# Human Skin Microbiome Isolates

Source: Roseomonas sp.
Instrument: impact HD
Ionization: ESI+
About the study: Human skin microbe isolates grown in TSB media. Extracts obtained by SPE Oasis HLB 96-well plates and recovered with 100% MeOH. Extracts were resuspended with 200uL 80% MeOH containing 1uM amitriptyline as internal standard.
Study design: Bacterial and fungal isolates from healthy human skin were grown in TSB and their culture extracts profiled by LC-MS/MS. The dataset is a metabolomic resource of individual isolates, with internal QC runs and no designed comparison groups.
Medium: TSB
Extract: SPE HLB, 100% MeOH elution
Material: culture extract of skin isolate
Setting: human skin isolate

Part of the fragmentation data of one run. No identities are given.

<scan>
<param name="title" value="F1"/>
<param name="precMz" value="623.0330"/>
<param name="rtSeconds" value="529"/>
<peak_list>
<p mz="287.9360" intensity="5"/>
<p mz="292.9084" intensity="6"/>
<p mz="329.9456" intensity="5"/>
<p mz="331.9406" intensity="14"/>
<p mz="333.9359" intensity="6"/>
<p mz="393.9615" intensity="17"/>
<p mz="413.9693" intensity="12"/>
<p mz="415.9662" intensity="8"/>
<p mz="455.9804" intensity="16"/>
<p mz="457.9812" intensity="5"/>
<p mz="475.9895" intensity="22"/>
<p mz="477.9841" intensity="36"/>
<p mz="478.9874" intensity="5"/>
<p mz="540.0046" intensity="100"/>
<p mz="541.0035" intensity="5"/>
<p mz="558.0166" intensity="26"/>
<p mz="559.0254" intensity="5"/>
<p mz="623.0311" intensity="76"/>
</peak_list>
</scan>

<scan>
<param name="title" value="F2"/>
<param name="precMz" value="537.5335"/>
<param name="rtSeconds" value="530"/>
<peak_list>
<p mz="90.9450" intensity="7"/>
<p mz="158.9410" intensity="7"/>
<p mz="162.9758" intensity="5"/>
<p mz="226.9318" intensity="11"/>
<p mz="256.2502" intensity="12"/>
<p mz="257.2529" intensity="4"/>
<p mz="281.2826" intensity="19"/>
<p mz="282.2658" intensity="100"/>
<p mz="283.2701" intensity="34"/>
<p mz="284.2802" intensity="9"/>
<p mz="299.2943" intensity="15"/>
<p mz="300.2993" intensity="8"/>
<p mz="311.2851" intensity="12"/>
</peak_list>
</scan>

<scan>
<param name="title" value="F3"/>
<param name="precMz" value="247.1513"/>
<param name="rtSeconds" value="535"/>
<peak_list>
<p mz="83.0265" intensity="5"/>
<p mz="107.0312" intensity="10"/>
<p mz="124.0596" intensity="100"/>
<p mz="125.0619" intensity="8"/>
<p mz="148.0618" intensity="21"/>
<p mz="149.0665" intensity="3"/>
<p mz="165.0908" intensity="8"/>
<p mz="189.0915" intensity="2"/>
</peak_list>
</scan>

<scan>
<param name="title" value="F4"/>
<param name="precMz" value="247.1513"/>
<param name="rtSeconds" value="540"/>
<peak_list>
<p mz="65.9980" intensity="2"/>
<p mz="83.0275" intensity="6"/>
<p mz="107.0311" intensity="7"/>
<p mz="124.0594" intensity="100"/>
<p mz="125.0636" intensity="4"/>
<p mz="148.0625" intensity="29"/>
<p mz="165.0911" intensity="12"/>
</peak_list>
</scan>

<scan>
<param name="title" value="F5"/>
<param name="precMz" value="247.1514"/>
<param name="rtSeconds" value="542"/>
<peak_list>
<p mz="83.0271" intensity="3"/>
<p mz="107.0314" intensity="9"/>
<p mz="124.0597" intensity="100"/>
<p mz="125.0626" intensity="6"/>
<p mz="148.0629" intensity="21"/>
<p mz="165.0914" intensity="10"/>
<p mz="189.0943" intensity="2"/>
</peak_list>
</scan>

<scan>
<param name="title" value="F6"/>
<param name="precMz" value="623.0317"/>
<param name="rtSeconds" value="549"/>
<peak_list>
<p mz="125.9639" intensity="8"/>
<p mz="269.9258" intensity="5"/>
<p mz="289.9308" intensity="7"/>
<p mz="291.9264" intensity="4"/>
<p mz="331.9437" intensity="11"/>
<p mz="351.9489" intensity="7"/>
<p mz="353.9476" intensity="5"/>
<p mz="393.9641" intensity="22"/>
<p mz="413.9738" intensity="14"/>
<p mz="415.9686" intensity="14"/>
<p mz="455.9830" intensity="16"/>
<p mz="457.9748" intensity="7"/>
<p mz="475.9880" intensity="25"/>
<p mz="477.9861" intensity="39"/>
<p mz="540.0034" intensity="100"/>
<p mz="541.0045" intensity="9"/>
<p mz="558.0143" intensity="33"/>
<p mz="623.0306" intensity="90"/>
</peak_list>
</scan>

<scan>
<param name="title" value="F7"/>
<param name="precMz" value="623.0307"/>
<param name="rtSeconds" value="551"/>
<peak_list>
<p mz="269.9258" intensity="5"/>
<p mz="289.9336" intensity="8"/>
<p mz="290.9163" intensity="6"/>
<p mz="331.9439" intensity="15"/>
<p mz="351.9477" intensity="10"/>
<p mz="393.9633" intensity="28"/>
<p mz="395.9578" intensity="5"/>
<p mz="413.9711" intensity="13"/>
<p mz="415.9684" intensity="12"/>
<p mz="455.9817" intensity="17"/>
<p mz="457.9773" intensity="6"/>
<p mz="475.9885" intensity="24"/>
<p mz="477.9864" intensity="43"/>
<p mz="478.9842" intensity="5"/>
<p mz="540.0045" intensity="100"/>
<p mz="541.0061" intensity="9"/>
<p mz="558.0154" intensity="36"/>
<p mz="623.0315" intensity="92"/>
</peak_list>
</scan>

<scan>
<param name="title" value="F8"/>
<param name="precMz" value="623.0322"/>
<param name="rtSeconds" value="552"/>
<peak_list>
<p mz="274.9175" intensity="4"/>
<p mz="289.9339" intensity="7"/>
<p mz="331.9417" intensity="11"/>
<p mz="351.9503" intensity="7"/>
<p mz="353.9478" intensity="4"/>
<p mz="373.9548" intensity="7"/>
<p mz="393.9633" intensity="26"/>
<p mz="395.9601" intensity="4"/>
<p mz="413.9681" intensity="14"/>
<p mz="415.9663" intensity="13"/>
<p mz="455.9821" intensity="21"/>
<p mz="457.9781" intensity="8"/>
<p mz="475.9907" intensity="21"/>
<p mz="477.9825" intensity="35"/>
<p mz="540.0044" intensity="100"/>
<p mz="541.0077" intensity="11"/>
<p mz="558.0157" intensity="33"/>
<p mz="623.0319" intensity="80"/>
</peak_list>
</scan>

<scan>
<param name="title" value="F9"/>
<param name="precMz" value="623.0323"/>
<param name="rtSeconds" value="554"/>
<peak_list>
<p mz="200.9321" intensity="5"/>
<p mz="216.9062" intensity="5"/>
<p mz="226.9343" intensity="8"/>
<p mz="289.9321" intensity="6"/>
<p mz="331.9430" intensity="11"/>
<p mz="349.9576" intensity="7"/>
<p mz="351.9501" intensity="7"/>
<p mz="393.9639" intensity="22"/>
<p mz="413.9717" intensity="13"/>
<p mz="415.9670" intensity="12"/>
<p mz="455.9838" intensity="20"/>
<p mz="457.9785" intensity="6"/>
<p mz="475.9916" intensity="17"/>
<p mz="477.9841" intensity="37"/>
<p mz="540.0034" intensity="99"/>
<p mz="541.0069" intensity="9"/>
<p mz="558.0164" intensity="30"/>
<p mz="623.0320" intensity="100"/>
</peak_list>
</scan>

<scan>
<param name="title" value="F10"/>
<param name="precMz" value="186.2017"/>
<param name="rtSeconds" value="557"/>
<peak_list>
<p mz="74.0623" intensity="17"/>
<p mz="128.1566" intensity="4"/>
<p mz="142.1357" intensity="7"/>
<p mz="186.2009" intensity="100"/>
</peak_list>
</scan>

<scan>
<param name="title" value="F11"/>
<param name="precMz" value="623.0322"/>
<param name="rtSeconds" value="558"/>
<peak_list>
<p mz="125.9629" intensity="4"/>
<p mz="289.9307" intensity="7"/>
<p mz="329.9454" intensity="5"/>
<p mz="331.9437" intensity="9"/>
<p mz="351.9509" intensity="7"/>
<p mz="353.9464" intensity="5"/>
<p mz="393.9628" intensity="21"/>
<p mz="395.9562" intensity="4"/>
<p mz="413.9714" intensity="12"/>
<p mz="415.9667" intensity="10"/>
<p mz="455.9834" intensity="17"/>
<p mz="457.9797" intensity="7"/>
<p mz="475.9893" intensity="20"/>
<p mz="477.9855" intensity="32"/>
<p mz="540.0045" intensity="93"/>
<p mz="541.0092" intensity="12"/>
<p mz="558.0126" intensity="28"/>
<p mz="623.0312" intensity="100"/>
</peak_list>
</scan>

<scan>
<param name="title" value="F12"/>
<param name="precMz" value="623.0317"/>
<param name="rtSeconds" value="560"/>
<peak_list>
<p mz="269.9238" intensity="5"/>
<p mz="289.9317" intensity="8"/>
<p mz="331.9446" intensity="11"/>
<p mz="351.9511" intensity="8"/>
<p mz="353.9487" intensity="5"/>
<p mz="373.9562" intensity="5"/>
<p mz="393.9629" intensity="23"/>
<p mz="413.9703" intensity="15"/>
<p mz="415.9667" intensity="12"/>
<p mz="455.9825" intensity="23"/>
<p mz="457.9790" intensity="8"/>
<p mz="475.9895" intensity="26"/>
<p mz="477.9847" intensity="38"/>
<p mz="478.9845" intensity="5"/>
<p mz="540.0038" intensity="100"/>
<p mz="541.0070" intensity="12"/>
<p mz="558.0141" intensity="34"/>
<p mz="623.0316" intensity="80"/>
</peak_list>
</scan>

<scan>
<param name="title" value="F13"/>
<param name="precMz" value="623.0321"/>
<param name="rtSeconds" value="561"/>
<peak_list>
<p mz="269.9222" intensity="5"/>
<p mz="289.9326" intensity="9"/>
<p mz="290.9158" intensity="5"/>
<p mz="291.9248" intensity="5"/>
<p mz="331.9437" intensity="11"/>
<p mz="351.9493" intensity="9"/>
<p mz="353.9483" intensity="6"/>
<p mz="393.9638" intensity="24"/>
<p mz="413.9704" intensity="14"/>
<p mz="415.9670" intensity="14"/>
<p mz="455.9826" intensity="18"/>
<p mz="457.9798" intensity="8"/>
<p mz="475.9905" intensity="22"/>
<p mz="477.9866" intensity="37"/>
<p mz="540.0044" intensity="100"/>
<p mz="541.0081" intensity="10"/>
<p mz="558.0162" intensity="30"/>
<p mz="623.0309" intensity="79"/>
</peak_list>
</scan>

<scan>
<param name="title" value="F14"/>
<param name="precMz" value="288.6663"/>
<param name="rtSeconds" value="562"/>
<peak_list>
<p mz="70.0292" intensity="23"/>
<p mz="71.0311" intensity="4"/>
<p mz="80.9128" intensity="4"/>
<p mz="86.0624" intensity="7"/>
<p mz="93.0126" intensity="4"/>
<p mz="110.0417" intensity="100"/>
<p mz="111.0464" intensity="8"/>
<p mz="116.0430" intensity="36"/>
<p mz="124.0590" intensity="4"/>
<p mz="138.0403" intensity="6"/>
<p mz="155.0697" intensity="4"/>
<p mz="178.1133" intensity="49"/>
<p mz="223.1386" intensity="69"/>
<p mz="224.1418" intensity="7"/>
<p mz="242.2388" intensity="4"/>
<p mz="251.1353" intensity="28"/>
<p mz="252.1344" intensity="5"/>
<p mz="286.3002" intensity="6"/>
</peak_list>
</scan>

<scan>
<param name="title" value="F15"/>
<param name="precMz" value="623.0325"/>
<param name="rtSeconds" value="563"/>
<peak_list>
<p mz="269.9233" intensity="5"/>
<p mz="289.9313" intensity="8"/>
<p mz="331.9429" intensity="10"/>
<p mz="351.9518" intensity="7"/>
<p mz="353.9452" intensity="5"/>
<p mz="373.9550" intensity="4"/>
<p mz="393.9629" intensity="24"/>
<p mz="395.9603" intensity="5"/>
<p mz="413.9699" intensity="15"/>
<p mz="415.9648" intensity="17"/>
<p mz="455.9819" intensity="18"/>
<p mz="457.9798" intensity="5"/>
<p mz="475.9900" intensity="25"/>
<p mz="477.9854" intensity="42"/>
<p mz="540.0035" intensity="100"/>
<p mz="541.0050" intensity="8"/>
<p mz="558.0142" intensity="33"/>
<p mz="623.0311" intensity="92"/>
</peak_list>
</scan>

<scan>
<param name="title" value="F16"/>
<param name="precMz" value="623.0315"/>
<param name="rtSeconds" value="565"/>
<peak_list>
<p mz="269.9237" intensity="5"/>
<p mz="289.9296" intensity="6"/>
<p mz="290.9133" intensity="4"/>
<p mz="329.9479" intensity="5"/>
<p mz="331.9433" intensity="11"/>
<p mz="351.9498" intensity="9"/>
<p mz="353.9451" intensity="5"/>
<p mz="393.9636" intensity="22"/>
<p mz="413.9700" intensity="14"/>
<p mz="415.9666" intensity="15"/>
<p mz="455.9835" intensity="23"/>
<p mz="457.9781" intensity="6"/>
<p mz="475.9908" intensity="24"/>
<p mz="477.9860" intensity="40"/>
<p mz="540.0039" intensity="100"/>
<p mz="541.0062" intensity="9"/>
<p mz="558.0159" intensity="33"/>
<p mz="623.0311" intensity="83"/>
</peak_list>
</scan>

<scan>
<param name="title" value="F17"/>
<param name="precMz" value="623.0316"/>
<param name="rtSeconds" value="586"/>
<peak_list>
<p mz="269.9237" intensity="5"/>
<p mz="289.9302" intensity="7"/>
<p mz="331.9436" intensity="13"/>
<p mz="351.9517" intensity="9"/>
<p mz="353.9459" intensity="4"/>
<p mz="393.9628" intensity="23"/>
<p mz="395.9591" intensity="4"/>
<p mz="413.9706" intensity="13"/>
<p mz="415.9662" intensity="14"/>
<p mz="455.9821" intensity="21"/>
<p mz="457.9779" intensity="6"/>
<p mz="475.9887" intensity="24"/>
<p mz="477.9852" intensity="40"/>
<p mz="478.9840" intensity="5"/>
<p mz="540.0036" intensity="100"/>
<p mz="541.0066" intensity="11"/>
<p mz="558.0153" intensity="32"/>
<p mz="623.0322" intensity="93"/>
</peak_list>
</scan>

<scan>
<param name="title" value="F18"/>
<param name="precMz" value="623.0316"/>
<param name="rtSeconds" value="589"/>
<peak_list>
<p mz="125.9642" intensity="5"/>
<p mz="289.9311" intensity="6"/>
<p mz="290.9156" intensity="5"/>
<p mz="291.9262" intensity="5"/>
<p mz="331.9432" intensity="13"/>
<p mz="351.9523" intensity="9"/>
<p mz="353.9472" intensity="5"/>
<p mz="393.9637" intensity="22"/>
<p mz="413.9700" intensity="14"/>
<p mz="415.9663" intensity="16"/>
<p mz="455.9824" intensity="22"/>
<p mz="457.9797" intensity="6"/>
<p mz="475.9890" intensity="20"/>
<p mz="477.9855" intensity="38"/>
<p mz="540.0035" intensity="100"/>
<p mz="541.0084" intensity="8"/>
<p mz="558.0157" intensity="32"/>
<p mz="623.0316" intensity="94"/>
</peak_list>
</scan>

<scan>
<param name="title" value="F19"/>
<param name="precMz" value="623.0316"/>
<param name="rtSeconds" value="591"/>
<peak_list>
<p mz="269.9227" intensity="5"/>
<p mz="287.9353" intensity="5"/>
<p mz="289.9310" intensity="9"/>
<p mz="331.9442" intensity="15"/>
<p mz="351.9507" intensity="12"/>
<p mz="353.9472" intensity="7"/>
<p mz="373.9561" intensity="5"/>
<p mz="393.9637" intensity="25"/>
<p mz="413.9711" intensity="17"/>
<p mz="415.9665" intensity="16"/>
<p mz="455.9830" intensity="20"/>
<p mz="457.9786" intensity="7"/>
<p mz="475.9897" intensity="24"/>
<p mz="477.9854" intensity="42"/>
<p mz="540.0040" intensity="100"/>
<p mz="541.0052" intensity="10"/>
<p mz="558.0150" intensity="32"/>
<p mz="623.0309" intensity="88"/>
</peak_list>
</scan>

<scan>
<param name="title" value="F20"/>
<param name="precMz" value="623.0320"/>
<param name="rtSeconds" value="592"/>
<peak_list>
<p mz="269.9234" intensity="5"/>
<p mz="289.9304" intensity="7"/>
<p mz="290.9156" intensity="4"/>
<p mz="331.9441" intensity="13"/>
<p mz="351.9509" intensity="9"/>
<p mz="373.9551" intensity="4"/>
<p mz="393.9638" intensity="22"/>
<p mz="395.9598" intensity="4"/>
<p mz="413.9709" intensity="14"/>
<p mz="415.9654" intensity="14"/>
<p mz="455.9828" intensity="20"/>
<p mz="457.9795" intensity="7"/>
<p mz="475.9896" intensity="22"/>
<p mz="477.9852" intensity="36"/>
<p mz="540.0043" intensity="100"/>
<p mz="541.0047" intensity="9"/>
<p mz="558.0146" intensity="31"/>
<p mz="623.0317" intensity="87"/>
</peak_list>
</scan>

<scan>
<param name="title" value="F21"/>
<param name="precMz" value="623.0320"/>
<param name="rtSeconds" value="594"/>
<peak_list>
<p mz="287.9359" intensity="5"/>
<p mz="289.9313" intensity="7"/>
<p mz="290.9158" intensity="5"/>
<p mz="291.9259" intensity="5"/>
<p mz="331.9443" intensity="14"/>
<p mz="351.9511" intensity="9"/>
<p mz="353.9467" intensity="5"/>
<p mz="393.9636" intensity="27"/>
<p mz="413.9702" intensity="15"/>
<p mz="415.9664" intensity="14"/>
<p mz="455.9827" intensity="20"/>
<p mz="457.9776" intensity="8"/>
<p mz="475.9895" intensity="25"/>
<p mz="477.9854" intensity="40"/>
<p mz="540.0037" intensity="100"/>
<p mz="541.0062" intensity="11"/>
<p mz="558.0145" intensity="31"/>
<p mz="623.0313" intensity="91"/>
</peak_list>
</scan>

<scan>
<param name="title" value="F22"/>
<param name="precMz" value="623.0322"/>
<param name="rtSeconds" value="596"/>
<peak_list>
<p mz="269.9231" intensity="5"/>
<p mz="289.9312" intensity="8"/>
<p mz="290.9145" intensity="4"/>
<p mz="331.9439" intensity="12"/>
<p mz="351.9507" intensity="9"/>
<p mz="353.9467" intensity="5"/>
<p mz="373.9557" intensity="4"/>
<p mz="393.9636" intensity="24"/>
<p mz="413.9715" intensity="16"/>
<p mz="415.9663" intensity="15"/>
<p mz="455.9827" intensity="20"/>
<p mz="457.9784" intensity="7"/>
<p mz="475.9900" intensity="23"/>
<p mz="477.9860" intensity="39"/>
<p mz="540.0036" intensity="100"/>
<p mz="541.0067" intensity="9"/>
<p mz="558.0150" intensity="32"/>
<p mz="623.0317" intensity="84"/>
</peak_list>
</scan>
